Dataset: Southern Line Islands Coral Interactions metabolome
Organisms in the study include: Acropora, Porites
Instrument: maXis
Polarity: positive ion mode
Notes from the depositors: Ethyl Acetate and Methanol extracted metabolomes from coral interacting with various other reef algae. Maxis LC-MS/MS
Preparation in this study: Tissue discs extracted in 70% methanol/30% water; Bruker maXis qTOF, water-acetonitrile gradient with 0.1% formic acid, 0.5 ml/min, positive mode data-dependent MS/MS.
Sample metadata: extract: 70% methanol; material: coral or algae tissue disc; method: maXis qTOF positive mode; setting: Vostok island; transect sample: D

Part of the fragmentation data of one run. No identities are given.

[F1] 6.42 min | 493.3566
>50%: 236.150 313.274. 15-50%: 82.924 109.102 121.101 135.045 144.103 149.135 153.134 209.122 226.976 228.057 229.276 239.236 240.235 299.264 307.096 307.333 323.161 357.914 366.246 376.085 478.350. <15%: 113.138 133.098 181.086 223.128 233.035 237.158 237.213 243.144 259.067 261.150 280.212 280.979 407.271.

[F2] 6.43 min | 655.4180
>50%: 239.233 313.273. 15-50%: 163.061 331.286. <15%: 134.082 158.962 164.061 217.118 238.803 240.237 258.245 289.165 292.141 305.180 315.216 324.159 331.384 332.225 332.290 333.241 347.023 347.183 351.208 375.267 381.162 390.294 401.309 403.142 409.072 414.822 440.145 447.159 463.145 499.136 633.362 633.698.

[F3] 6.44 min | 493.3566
>50%: 236.149. 15-50%: 93.067 95.088 109.062 109.103 123.118 133.063 134.941 135.116 137.016 144.102 163.150 184.073 184.103 197.088 201.002 213.174 225.142 237.145 237.228 244.910 261.150 270.109 313.274 314.291 345.195 349.201 383.150 391.218 394.884 407.275 416.876 478.349. <15%: 257.237 330.229 367.217.

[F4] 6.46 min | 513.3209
>50%: 96.090 99.081 102.093 113.003 145.099 149.096 151.079 163.144 170.980 174.980 175.143 177.155 186.134 201.109 211.153 233.079 234.169 235.138 241.149 243.205 251.097 256.902 259.082 261.219 262.212 279.160 280.150 289.137 309.167 339.212 349.275 402.934 445.229 447.975 477.036 482.171.

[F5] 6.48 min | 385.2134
>50%: 133.062. 15-50%: 107.087 114.089 121.106 128.017 130.998 134.064 151.072 151.114 159.118 163.145 169.114 179.144 179.968 184.074 187.980 196.175 200.997 204.024 206.131 223.196 235.081 240.906 249.181 257.024 264.992 270.012 273.146 277.069 286.164 314.842 331.272 360.161 364.918 369.215 382.279.

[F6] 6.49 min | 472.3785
>50%: 236.147. 15-50%: 144.099 148.088 170.001 171.113 193.107 194.115 203.031 207.795 208.136 221.119 233.104 236.116 237.158 263.035 266.767 289.159 310.103 311.060 455.351. <15%: 111.113 112.996 127.075 133.091 141.067 161.100 217.042 251.101 279.154 288.712 306.848 319.219 347.663 360.263 414.000 470.224.

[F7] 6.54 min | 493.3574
>50%: 104.105 131.084 134.980 135.120 184.071 208.104 225.107 233.089 236.147 237.237 240.133 240.241 243.138 251.091 257.247 300.259 313.272 314.270 363.128 398.098 401.166 414.510 438.155 469.295 476.267 491.310. 15-50%: 137.093 156.039 171.176 204.981 217.039 235.096 239.240 290.151 298.097 359.274.

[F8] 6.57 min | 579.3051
>50%: 353.265. 15-50%: 230.995 235.132 341.045 354.263 475.178 577.382. <15%: 104.965 135.073 135.119 137.093 137.128 140.141 155.009 169.091 176.987 221.217 237.127 251.164 260.183 263.241 264.236 274.085 277.177 304.155 305.145 311.199 311.243 348.985 353.132 447.302 490.811 514.369 517.358 532.809 576.274.

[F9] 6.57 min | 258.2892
>50%: 171.101 256.206. 15-50%: 133.065 145.092 158.099 172.107 184.110 184.135 185.118 198.950. <15%: 109.097 111.075 112.988 118.965 137.090 138.972 140.913 146.086 154.059 156.948 157.085 165.067 178.967 183.069 187.075 189.023 192.092 199.107 203.050 208.969 211.106 212.924 216.924 219.927 234.943 242.089.

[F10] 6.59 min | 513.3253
>50%: 159.080 187.102 199.031 206.124 208.015 215.122 233.098 241.941 242.279 256.302 257.154 263.176 265.218 267.143 278.229 281.228 309.132 388.000 411.056 443.214 483.183. 15-50%: 156.960 169.031 243.283 262.144 280.151 294.960 344.167 345.165 392.285 405.310 410.306 421.832 439.232 485.164 493.335.

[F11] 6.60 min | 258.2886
>50%: 171.101 172.111 256.206. 15-50%: 99.043 104.067 126.958 132.087 133.058 144.001 147.074 152.069 154.925 156.074 157.108 170.089 172.974 173.110 176.939 182.021 184.103 185.106 189.077 193.098 199.155 217.925 220.988 236.936 251.037 252.993 254.051 254.956. <15%: 95.872 168.088 174.036 198.919 204.129.

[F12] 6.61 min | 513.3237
>50%: 94.109 99.901 105.073 109.070 119.083 146.009 165.123 175.112 185.114 205.083 205.126 223.157 234.153 242.285 244.138 245.221 247.245 249.183 274.019 274.154 280.151 282.100 298.169 338.219 341.172 358.199 373.125 378.256 406.284 427.097 445.161 458.193 470.826 476.049 483.191 510.296.

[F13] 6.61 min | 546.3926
>50%: 184.070. 15-50%: 236.148 457.292 458.292 528.359 529.368 544.345. <15%: 104.105 117.067 133.084 140.075 151.113 161.125 163.073 184.099 210.156 237.144 280.195 283.208 294.274 304.205 307.109 317.694 319.214 319.719 341.205 349.193 362.176 366.904 421.211 442.316 459.316 460.296 499.228 500.327 508.108.

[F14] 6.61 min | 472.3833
>50%: 112.997 236.145 237.152. 15-50%: 93.073 113.015 117.065 122.108 135.114 144.102 145.114 151.109 154.080 155.066 159.116 161.131 171.118 175.154 176.146 183.116 184.116 191.134 195.022 197.111 197.135 199.000 201.165 242.290 246.088 247.095 258.277 267.218 317.208 341.179 361.132 376.065 454.340.

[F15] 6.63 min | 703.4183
>50%: 117.089 157.098 192.065 226.943 239.080 248.082 297.365 309.153 319.140 365.150 371.158 376.266 379.248 383.165 385.249 386.070 389.220 390.300 391.241 391.304 403.241 406.228 408.297 409.013 413.279 418.271 423.285 432.213 433.161 462.083 493.230 595.248 595.296 619.191 683.605 701.250.

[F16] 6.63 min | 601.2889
>50%: 101.056 109.106 123.082 140.142 161.089 165.085 167.106 213.037 217.047 221.151 235.132 251.084 277.138 280.192 283.181 286.291 297.029 301.153 306.997 312.265 323.679 325.177 333.143 343.061 349.286 363.250 389.177 391.143 459.328 482.197 488.155 553.347 566.350 567.069 567.377 567.733.

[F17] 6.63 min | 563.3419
>50%: 104.120 116.063 121.065 136.055 147.113 163.109 193.134 220.128 236.043 239.234 242.288 278.156 286.148 292.910 295.221 297.204 298.169 301.146 302.137 307.004 343.197 360.177 372.246 392.790 398.054 403.213 426.024 426.912 502.344 504.318 519.065 528.398 537.279 561.290. 15-50%: 221.151 275.154.

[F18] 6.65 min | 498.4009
>50%: 184.070 236.147. 15-50%: 104.108 480.363. <15%: 93.067 105.108 129.071 139.076 154.838 155.009 162.117 163.109 185.073 187.947 191.153 205.092 237.153 251.116 258.151 263.234 275.038 281.142 287.232 289.124 301.129 324.252 358.361 369.919 374.269 381.422 385.108 412.854 415.142 436.373 480.293 481.369.

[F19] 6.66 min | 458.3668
>50%: 230.136 342.263. 15-50%: 111.119 144.103 236.147 286.201 287.206 288.122 343.259. <15%: 102.051 112.990 115.088 116.070 123.038 135.052 145.949 155.004 158.992 160.075 173.133 174.081 189.117 205.129 217.165 231.142 247.061 247.916 258.276 269.041 271.177 290.944 299.211 343.186 357.243 389.256 392.313.

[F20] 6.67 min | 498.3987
>50%: 236.148. 15-50%: 184.071 237.154 480.366. <15%: 65.951 104.109 115.075 125.000 130.079 131.073 133.097 144.098 144.116 162.109 164.914 175.112 186.972 189.007 195.073 199.032 218.136 223.151 238.153 239.154 267.116 278.143 281.144 290.897 308.157 358.716 359.063 376.262 393.299 413.247 474.297 478.325.

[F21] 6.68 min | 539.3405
>50%: 109.104 133.104 163.149 217.168 269.227 278.911 287.144 287.232 288.254 330.240 339.293 348.981 382.297. 15-50%: 127.037 140.146 143.068 149.063 158.987 165.126 173.125 175.117 175.146 203.178 205.029 211.023 236.930 248.992 262.151 307.228 310.832 317.116 320.186 334.110 353.147 369.039 457.297.

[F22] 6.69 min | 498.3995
>50%: 236.147. 15-50%: 184.071. <15%: 60.053 97.065 104.108 109.095 124.118 127.035 135.052 162.109 163.084 163.109 236.192 237.151 238.158 238.960 239.089 239.124 263.122 265.186 281.146 283.164 311.074 314.252 325.275 328.196 337.271 359.150 361.171 371.160 388.244 400.222 439.882 480.368 480.455 481.366.

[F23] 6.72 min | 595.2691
>50%: 184.096 199.114 207.138 264.969 282.209 287.135 301.142 311.310 357.022 394.023 430.701 581.279 593.335. 15-50%: 123.089 144.061 157.011 211.148 237.005 247.127 256.297 265.083 271.135 277.149 283.977 288.121 297.998 300.991 301.997 321.207 322.142 324.837 326.346 341.225 467.204 521.200 566.427.

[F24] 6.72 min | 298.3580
>50%: 156.171 158.191 170.981 186.220 193.046. 15-50%: 89.926 95.081 96.994 98.972 103.055 105.071 115.007 118.948 123.034 125.064 129.067 131.082 152.979 155.084 161.988 181.966 184.203 186.923 187.138 187.221 212.150 213.003 215.006 221.922 227.178 230.124 252.029 284.322 288.029 291.050 291.146.

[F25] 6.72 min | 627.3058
>50%: 625.391. 15-50%: 206.111 239.182 251.088 251.170 253.121 275.053 286.311 292.152 293.057 305.170 308.150 319.315 358.072 361.197 362.265 403.019 435.465 448.301 480.190 482.242 482.505 501.483 509.354 538.264 539.270 540.268 541.265 547.237 563.317 563.334 564.231 566.291 576.390 609.270 610.276.

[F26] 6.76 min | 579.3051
>50%: 353.266. 15-50%: 354.270. <15%: 115.037 133.023 149.023 161.001 169.044 177.111 212.980 230.993 231.997 233.804 249.003 250.011 281.126 296.954 301.140 315.199 335.258 341.048 342.045 343.032 353.328 355.270 359.046 371.264 395.267 442.282 445.294 464.569 465.157 481.310 491.376 561.275 577.327 577.344.

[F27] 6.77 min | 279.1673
>50%: 129.068 149.021. 15-50%: 94.995 97.026 98.974 105.067 109.060 110.010 112.988 114.885 117.033 121.046 129.042 130.998 140.045 148.081 150.027 154.032 156.045 159.113 160.109 165.068 167.035 168.035 169.029 171.997 177.061 200.058 205.232 215.085 220.776 221.069 224.135 242.066 249.115 251.047.

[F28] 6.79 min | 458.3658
>50%: 286.200 342.262. 15-50%: 230.137 287.198 343.265. <15%: 55.071 98.091 135.010 137.135 154.163 158.114 160.000 172.133 174.073 179.152 185.137 200.946 208.889 225.088 231.140 238.146 239.142 255.202 263.161 269.074 286.315 288.210 289.267 299.071 303.155 309.157 344.277 346.225 349.158 370.207 398.262.

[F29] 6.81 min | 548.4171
>50%: 236.149. 15-50%: 530.383 531.380. <15%: 118.073 123.042 131.080 133.054 145.107 149.027 180.064 189.005 189.090 191.044 195.062 200.126 219.091 236.196 237.154 238.146 248.132 251.133 256.303 266.179 305.205 321.124 321.235 321.977 398.254 404.018 430.664 449.233 458.312 486.392 520.319 545.338 546.370.

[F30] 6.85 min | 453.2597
>50%: 169.026 209.082. 15-50%: 105.067 112.998 142.019 153.132 156.104 157.101 175.015 180.078 184.131 185.131 186.967 195.084 201.126 213.052 224.918 228.151 235.118 236.157 237.161 249.181 265.093 265.167 278.038 287.125 297.061 303.136 331.189 352.169 369.132 371.180 403.375 410.280 450.318 451.286.

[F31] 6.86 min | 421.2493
>50%: 147.043 203.041 321.144 419.270. 15-50%: 107.084 123.082 136.062 137.025 138.863 139.076 142.957 146.982 156.032 165.103 169.099 190.901 204.050 205.055 208.139 210.114 221.053 231.103 231.143 233.089 241.187 248.082 248.120 250.181 289.218 298.878 309.077 332.262 333.209 335.160 419.181 419.230.

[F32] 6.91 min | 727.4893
>50%: 107.969 140.144 155.046 158.959 163.117 179.102 193.117 233.146 256.838 279.156 303.121 335.097 369.161 376.907 377.266 378.285 379.159 379.209 383.134 386.277 388.264 389.285 409.218 410.790 435.152 524.817 531.197 540.300 556.239 622.205 628.986 652.330 684.333 699.311 713.169 725.817.

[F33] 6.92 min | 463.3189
>50%: 105.073 111.018 119.083 129.057 131.075 133.024 133.061 136.081 139.969 142.018 155.143 171.118 176.122 177.086 187.078 188.154 200.114 205.123 207.057 221.107 223.100 229.104 257.077 259.076 277.178 291.165 305.103 312.078 337.243 387.220 419.301 440.015 445.285 451.170 460.265 461.315.

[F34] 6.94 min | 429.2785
>50%: 135.049 315.191 316.196. 15-50%: 91.052 93.073 112.986 119.083 133.097 143.081 149.138 157.098 173.032 191.181 195.980 199.147 209.110 209.133 218.054 231.205 233.119 239.169 273.163 277.261 279.150 288.157 291.216 294.862 310.289 312.898 313.187 317.176 319.165 337.872 373.245 385.237 397.256.

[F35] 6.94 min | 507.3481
>50%: 195.001 339.287. 15-50%: 121.098 210.084 218.119 221.231 227.198 233.107 245.075 246.189 273.104 279.220 295.200 324.151 338.194 373.256 383.941 410.266 411.803 415.218 419.000 420.011 424.133 435.156 446.132 449.168 456.206 460.220 461.189 468.170 478.184 478.868 486.837 489.193 505.270 505.333.

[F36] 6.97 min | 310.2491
>50%: 107.047. 15-50%: 109.070 111.075 118.060 121.059 123.075 131.084 136.920 137.107 144.063 144.994 149.061 150.024 150.061 163.113 165.026 175.006 183.024 183.065 184.106 185.117 201.024 201.977 210.881 216.090 219.090 221.104 229.004 265.037 269.122 272.095 272.877 277.069 288.891 291.213 294.920.

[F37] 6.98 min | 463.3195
>50%: 171.070 216.119 235.078 272.143 406.245 460.339 460.758 461.295. 15-50%: 100.076 126.016 127.038 144.102 173.795 177.051 186.053 203.107 205.118 208.978 211.130 219.058 229.116 250.138 250.924 277.178 318.121 348.145 349.186 351.000 356.875 381.119 394.329 405.227 406.289 425.405 452.931 460.384.

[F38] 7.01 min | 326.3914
>50%: 186.221. 15-50%: 93.071 98.974 103.051 115.073 120.954 129.066 131.034 131.084 133.061 156.037 158.110 158.187 160.108 187.233 201.081 211.092 214.243 215.049 215.169 218.204 219.105 228.947 256.889 257.138 275.154 277.089 283.098 293.213 305.124. <15%: 134.103 155.059 312.124.

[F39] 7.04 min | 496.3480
>50%: 134.980 270.305 482.387 494.308. 15-50%: 111.121 147.111 184.949 185.112 186.123 188.157 205.134 209.028 216.028 223.091 226.949 236.139 245.199 271.314 293.169 294.171 314.146 315.191 315.226 322.162 350.116 369.149 376.953 385.265 394.176 395.805 397.109 435.185 440.207 493.240 493.308 494.214.

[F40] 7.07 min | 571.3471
>50%: 293.170 301.139. 15-50%: 294.176 302.143. <15%: 123.115 137.053 149.019 157.103 171.063 177.109 181.044 224.121 245.073 249.167 260.147 270.312 271.322 279.153 286.318 291.151 291.231 292.246 292.966 295.182 297.228 317.251 319.147 371.156 377.197 398.793 414.169 417.250 482.188 485.330 516.918 571.343.
